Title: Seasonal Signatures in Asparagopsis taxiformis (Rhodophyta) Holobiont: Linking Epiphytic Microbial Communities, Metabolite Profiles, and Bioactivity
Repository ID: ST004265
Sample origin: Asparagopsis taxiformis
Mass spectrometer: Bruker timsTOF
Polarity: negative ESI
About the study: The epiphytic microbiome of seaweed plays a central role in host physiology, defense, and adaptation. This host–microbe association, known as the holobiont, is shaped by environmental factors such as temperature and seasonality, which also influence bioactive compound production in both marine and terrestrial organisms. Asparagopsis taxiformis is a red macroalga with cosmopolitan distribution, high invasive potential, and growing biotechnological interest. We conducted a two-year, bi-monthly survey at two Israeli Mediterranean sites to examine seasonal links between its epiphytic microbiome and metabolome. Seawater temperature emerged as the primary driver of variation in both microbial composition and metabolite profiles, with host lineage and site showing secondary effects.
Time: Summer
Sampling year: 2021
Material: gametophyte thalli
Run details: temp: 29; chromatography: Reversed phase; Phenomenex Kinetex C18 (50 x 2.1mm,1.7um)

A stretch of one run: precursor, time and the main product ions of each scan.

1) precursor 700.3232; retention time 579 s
643.5677 3
642.5744 27
641.5709 100
560.2726 2
516.2885 7
497.2851 2
496.2799 8
476.2736 9
456.2665 7
436.2659 3
416.2602 3
314.2964 4
313.2930 11
312.2897 62
264.9917 5

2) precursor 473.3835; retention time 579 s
473.3837 100

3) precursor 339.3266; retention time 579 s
339.3267 100

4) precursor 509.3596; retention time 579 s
433.2636 100
363.1824 84
126.9043 91

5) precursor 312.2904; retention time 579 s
288.4792 100

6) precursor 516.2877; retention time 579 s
126.9052 100

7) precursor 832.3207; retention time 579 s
787.6700 29
786.6649 76
785.6721 66
531.3783 44
312.2927 100
126.9037 53

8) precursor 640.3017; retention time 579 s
312.2914 100
161.0988 58

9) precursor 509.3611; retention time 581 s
253.2165 100
126.9052 98

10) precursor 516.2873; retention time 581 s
126.9063 100

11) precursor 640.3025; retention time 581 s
582.5488 64
161.1018 100
126.9041 89

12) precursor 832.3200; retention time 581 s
786.6750 51
786.6553 42
785.6669 100
532.3690 29
312.2906 49
301.2152 36
249.1854 28

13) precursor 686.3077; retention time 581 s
642.5766 38
641.5713 100
517.2874 7
477.2807 10
396.2508 8
313.2961 17
312.2917 53
305.0002 7

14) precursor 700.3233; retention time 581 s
642.5743 33
642.5354 2
641.5730 100
541.2776 2
540.2743 4
516.2888 17
497.2870 5
496.2832 16
477.2748 5
476.2756 19
456.2671 7
313.2924 17
312.2903 88
305.0037 7
264.9935 2

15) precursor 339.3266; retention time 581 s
339.3257 100

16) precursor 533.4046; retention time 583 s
475.3887 6
475.3458 2
474.3886 38
473.3837 100
126.9052 8

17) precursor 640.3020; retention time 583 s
312.2907 44
162.9839 40
161.1001 100
126.9053 78

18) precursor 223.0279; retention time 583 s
223.0286 100
126.9043 38

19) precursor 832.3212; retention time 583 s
787.6734 45
786.6663 100
785.6658 54
312.2888 99
131.0345 28

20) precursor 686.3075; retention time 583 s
642.5778 31
641.5730 100
540.2749 7
497.2874 12
496.2781 15
486.1847 9
476.2777 17
391.0161 8
313.2928 12
312.2928 49

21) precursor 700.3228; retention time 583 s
642.5725 34
641.5710 100
641.5273 3
560.2752 3
540.2754 5
517.2903 5
516.2885 9
498.2840 3
497.2885 4
496.2827 13
477.2747 4
476.2756 8
456.2675 7
436.2622 2
426.2772 4
313.2949 21
312.2904 86
306.0045 2
305.0027 2
284.9958 2
283.9281 2
274.9927 2

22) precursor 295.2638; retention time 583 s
295.2639 100
238.9092 4

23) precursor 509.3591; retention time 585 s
363.1820 100

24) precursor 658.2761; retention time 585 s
611.3263 100
126.9058 96

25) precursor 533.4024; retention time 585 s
475.3876 10
474.3882 30
473.3848 100
467.6501 2
457.3535 3
327.2687 2
126.9040 10

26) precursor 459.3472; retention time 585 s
418.2588 100
385.3107 53
367.3004 36

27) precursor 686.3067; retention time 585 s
642.5760 58
641.5707 100
516.2879 14
312.2886 56
312.2648 7
126.9053 17

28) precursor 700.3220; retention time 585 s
643.5710 2
642.5759 32
642.5263 2
641.5724 92
541.2734 3
517.2933 3
516.2821 12
497.2827 6
496.2820 13
477.2706 2
476.2749 15
457.2740 2
456.2685 7
436.2661 4
313.2948 15
312.2901 100
305.0023 3
264.9919 4

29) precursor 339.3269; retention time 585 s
339.3273 100
339.2724 5
338.6219 5

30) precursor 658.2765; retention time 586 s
331.2754 34
313.2923 42
312.2894 100
284.2561 68
